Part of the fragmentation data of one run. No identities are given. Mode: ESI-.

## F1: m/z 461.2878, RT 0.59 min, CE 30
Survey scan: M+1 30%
strong (>30%): 59.014
medium (5-30%): 211.032

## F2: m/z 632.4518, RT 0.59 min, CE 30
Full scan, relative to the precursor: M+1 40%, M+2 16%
strong (>30%): 632.455
weak (<5%): 376.212

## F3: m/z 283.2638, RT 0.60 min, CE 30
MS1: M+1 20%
strong (>30%): 283.264
weak (<5%): 265.252

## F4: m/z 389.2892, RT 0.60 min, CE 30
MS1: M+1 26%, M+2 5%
strong (>30%): 59.015

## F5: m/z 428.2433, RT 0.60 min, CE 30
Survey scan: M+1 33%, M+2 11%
strong (>30%): 428.246
weak (<5%): 61.989 316.120

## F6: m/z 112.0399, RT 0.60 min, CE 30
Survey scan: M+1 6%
strong (>30%): 66.000

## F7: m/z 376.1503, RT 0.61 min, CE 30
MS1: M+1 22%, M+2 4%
strong (>30%): 126.060

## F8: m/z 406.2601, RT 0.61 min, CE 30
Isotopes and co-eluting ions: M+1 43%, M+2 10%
strong (>30%): 406.263
weak (<5%): 112.039 124.041 156.066 163.050 191.047 229.096 237.086

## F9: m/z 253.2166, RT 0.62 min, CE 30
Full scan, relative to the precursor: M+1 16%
strong (>30%): 253.217
weak (<5%): 235.206

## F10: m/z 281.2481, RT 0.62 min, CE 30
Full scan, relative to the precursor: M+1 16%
strong (>30%): 281.249

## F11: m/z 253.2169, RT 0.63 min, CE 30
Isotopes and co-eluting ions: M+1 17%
strong (>30%): 253.217

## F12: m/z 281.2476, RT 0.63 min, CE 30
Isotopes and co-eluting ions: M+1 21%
strong (>30%): 281.249

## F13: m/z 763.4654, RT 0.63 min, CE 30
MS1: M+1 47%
strong (>30%): 763.466

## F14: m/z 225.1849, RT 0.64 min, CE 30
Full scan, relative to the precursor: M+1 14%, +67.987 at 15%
strong (>30%): 59.014 223.154

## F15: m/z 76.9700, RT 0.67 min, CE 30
strong (>30%): 59.970 76.972

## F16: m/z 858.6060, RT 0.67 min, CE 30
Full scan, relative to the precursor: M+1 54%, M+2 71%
strong (>30%): 784.569 858.598
medium (5-30%): 327.231 739.521 780.577 796.613
weak (<5%): 61.990 283.240 737.550 738.552 783.613 808.613 826.545 854.622

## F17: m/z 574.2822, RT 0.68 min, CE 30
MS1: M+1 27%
strong (>30%): 61.989
medium (5-30%): 253.086 254.094 277.211 278.216
weak (<5%): 126.054 251.097 255.097 275.193 322.260

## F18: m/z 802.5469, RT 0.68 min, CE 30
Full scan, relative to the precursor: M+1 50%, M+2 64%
strong (>30%): 752.558 802.555
medium (5-30%): 728.556 750.537 784.544
weak (<5%): 303.231 671.518 681.487

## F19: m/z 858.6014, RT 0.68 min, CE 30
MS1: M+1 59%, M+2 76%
strong (>30%): 784.568 858.597
medium (5-30%): 61.987 327.231 738.536 739.515 784.609 796.613
weak (<5%): 283.236 737.519 737.551 766.563 782.074 782.603 798.633 808.626 826.544

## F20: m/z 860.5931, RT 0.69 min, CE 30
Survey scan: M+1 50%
strong (>30%): 860.600
medium (5-30%): 739.513 750.534 772.510 784.554 786.581 828.568
weak (<5%): 61.988 327.235 328.235 341.253 679.455 679.468 740.515 783.571 798.577 798.605 858.616

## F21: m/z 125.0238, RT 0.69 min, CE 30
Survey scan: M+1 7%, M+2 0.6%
strong (>30%): 41.006

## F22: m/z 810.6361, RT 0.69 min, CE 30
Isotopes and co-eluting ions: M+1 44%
strong (>30%): 810.643
medium (5-30%): 750.545
weak (<5%): 283.254 301.214 570.486 630.577 648.588 736.516 736.544 750.649 751.512 766.594 782.542 782.596 782.628

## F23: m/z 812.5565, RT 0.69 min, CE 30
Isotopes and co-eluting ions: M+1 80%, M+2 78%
strong (>30%): 738.505 752.558
weak (<5%): 275.198 303.227 750.546 751.531 810.640

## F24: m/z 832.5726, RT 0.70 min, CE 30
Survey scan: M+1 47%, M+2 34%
strong (>30%): 832.573
medium (5-30%): 711.522 758.569 782.599 800.534
weak (<5%): 61.988 301.212 363.252 712.523 713.497 740.527 744.451 744.477 755.574 770.614 780.581 780.596 800.559

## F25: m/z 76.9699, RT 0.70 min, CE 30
strong (>30%): 59.969 76.972

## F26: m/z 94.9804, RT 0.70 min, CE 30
strong (>30%): 76.970
medium (5-30%): 59.968
weak (<5%): 75.962

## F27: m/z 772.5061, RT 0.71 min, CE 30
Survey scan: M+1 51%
strong (>30%): 772.512
medium (5-30%): 325.200
weak (<5%): 293.177 331.267 377.240 446.306 464.311 712.529 712.558 726.571 736.538 754.525

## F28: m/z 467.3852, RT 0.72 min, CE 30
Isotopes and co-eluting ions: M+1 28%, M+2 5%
strong (>30%): 467.383
medium (5-30%): 281.246
weak (<5%): 211.166 255.231 283.254 283.277 389.342

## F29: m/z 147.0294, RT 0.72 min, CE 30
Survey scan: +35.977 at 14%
strong (>30%): 46.997 61.990
medium (5-30%): 44.999

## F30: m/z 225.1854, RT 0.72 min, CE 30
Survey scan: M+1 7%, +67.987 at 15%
strong (>30%): 59.013

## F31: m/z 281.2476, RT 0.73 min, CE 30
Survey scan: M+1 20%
strong (>30%): 281.246
weak (<5%): 149.010

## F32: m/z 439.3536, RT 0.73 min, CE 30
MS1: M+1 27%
strong (>30%): 439.353
medium (5-30%): 126.056 253.214
weak (<5%): 61.988 113.047 127.059 156.067 277.220 281.240 347.254 347.272

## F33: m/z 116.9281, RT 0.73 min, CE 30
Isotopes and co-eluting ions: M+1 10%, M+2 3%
strong (>30%): 99.927

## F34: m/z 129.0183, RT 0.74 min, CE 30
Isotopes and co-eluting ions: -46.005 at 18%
strong (>30%): 67.018

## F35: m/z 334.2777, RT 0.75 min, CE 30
strong (>30%): 334.282
medium (5-30%): 61.989
weak (<5%): 59.012 113.063

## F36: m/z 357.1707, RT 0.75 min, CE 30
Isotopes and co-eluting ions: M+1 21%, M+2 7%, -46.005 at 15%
strong (>30%): 357.172
weak (<5%): 183.011

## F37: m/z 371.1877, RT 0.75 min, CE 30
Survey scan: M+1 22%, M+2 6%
strong (>30%): 371.191
medium (5-30%): 253.213
weak (<5%): 59.015 183.009 184.018 227.202 253.226 275.202 303.239

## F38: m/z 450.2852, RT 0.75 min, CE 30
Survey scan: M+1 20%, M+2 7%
strong (>30%): 450.288
medium (5-30%): 332.266
weak (<5%): 126.058 230.027 288.038 304.230 331.259

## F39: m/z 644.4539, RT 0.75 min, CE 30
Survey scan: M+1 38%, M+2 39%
strong (>30%): 644.453
weak (<5%): 311.905 360.184 642.374

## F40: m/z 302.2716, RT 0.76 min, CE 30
strong (>30%): 59.015 71.017 94.034 96.961 139.981 167.975 217.989
medium (5-30%): 44.999 60.019 108.089 124.004 135.030 149.133

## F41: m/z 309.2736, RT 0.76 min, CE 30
strong (>30%): 309.277
medium (5-30%): 61.988
weak (<5%): 41.005 65.999 94.030 96.955 112.039

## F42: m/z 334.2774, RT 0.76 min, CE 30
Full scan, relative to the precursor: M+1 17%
strong (>30%): 61.989 61.994 72.995 78.919 135.029 316.258

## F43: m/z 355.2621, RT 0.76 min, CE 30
strong (>30%): 240.046 310.050
medium (5-30%): 94.030 112.041 128.015 156.010 156.019 239.049 292.050 319.207 319.236 337.054
weak (<5%): 59.016 337.308

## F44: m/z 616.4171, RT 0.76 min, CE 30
strong (>30%): 616.420
weak (<5%): 360.176

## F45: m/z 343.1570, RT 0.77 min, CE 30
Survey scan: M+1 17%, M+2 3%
strong (>30%): 343.157
weak (<5%): 61.990 183.010 241.047 281.252 283.266

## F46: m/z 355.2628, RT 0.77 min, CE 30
strong (>30%): 112.040 240.043 310.051 337.060
medium (5-30%): 59.013 78.920 169.045 183.005 221.033 239.051 355.260
weak (<5%): 127.014 141.008 195.031 255.024

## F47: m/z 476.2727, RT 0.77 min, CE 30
strong (>30%): 283.262 476.279
medium (5-30%): 192.005 332.268
weak (<5%): 152.991

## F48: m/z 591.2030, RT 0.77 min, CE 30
strong (>30%): 78.919 80.918
medium (5-30%): 283.265 303.238
weak (<5%): 476.268

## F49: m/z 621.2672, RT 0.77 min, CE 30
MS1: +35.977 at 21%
strong (>30%): 577.244
medium (5-30%): 513.245 562.223
weak (<5%): 390.190 486.226 487.915

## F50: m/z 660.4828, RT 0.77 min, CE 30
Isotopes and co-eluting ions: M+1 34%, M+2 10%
strong (>30%): 660.487
weak (<5%): 327.227 578.236

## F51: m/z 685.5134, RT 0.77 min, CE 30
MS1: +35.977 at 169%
strong (>30%): 685.518
medium (5-30%): 331.264 578.235
weak (<5%): 61.986 112.037 238.068 248.089 256.084 303.229 331.233 331.277 331.294 660.480 660.498

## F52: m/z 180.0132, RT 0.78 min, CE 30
strong (>30%): 61.989 79.959

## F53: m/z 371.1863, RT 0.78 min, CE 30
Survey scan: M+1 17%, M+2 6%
strong (>30%): 371.188
weak (<5%): 183.009 184.022 253.213 357.171

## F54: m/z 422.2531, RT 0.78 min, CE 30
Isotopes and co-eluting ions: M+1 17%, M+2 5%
strong (>30%): 422.255
medium (5-30%): 304.235
weak (<5%): 260.246 303.228 371.187

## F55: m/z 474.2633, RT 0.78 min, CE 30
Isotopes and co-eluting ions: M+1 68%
strong (>30%): 281.247
medium (5-30%): 281.274 417.230 422.261 474.258
weak (<5%): 61.990 125.019 152.994 192.009 417.250

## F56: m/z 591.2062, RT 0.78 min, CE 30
strong (>30%): 78.919 80.917
weak (<5%): 281.251

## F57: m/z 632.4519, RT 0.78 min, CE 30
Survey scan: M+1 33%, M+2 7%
strong (>30%): 632.455

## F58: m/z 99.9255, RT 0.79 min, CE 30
strong (>30%): 99.926

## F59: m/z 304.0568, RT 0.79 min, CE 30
strong (>30%): 59.014
medium (5-30%): 60.018 83.050 112.039 206.200 231.209 232.214 260.247 286.232 302.223
weak (<5%): 65.998 71.014 97.032 127.074 196.065 230.198 268.209 286.217

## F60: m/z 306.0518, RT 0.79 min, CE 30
strong (>30%): 59.015 66.001 78.918 80.918 81.033 112.041 288.247

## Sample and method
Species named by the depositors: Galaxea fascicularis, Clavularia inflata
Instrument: ABI Sciex 6600 TripleTOF
Run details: method: HILIC, negative mode; treatment: control (27 °C); material: whole coral holobiont; time: 72 h; chromatography: HILIC; ACQUITY UPLC BEH Amide (100 x 2.1mm,1.7um)
Dataset: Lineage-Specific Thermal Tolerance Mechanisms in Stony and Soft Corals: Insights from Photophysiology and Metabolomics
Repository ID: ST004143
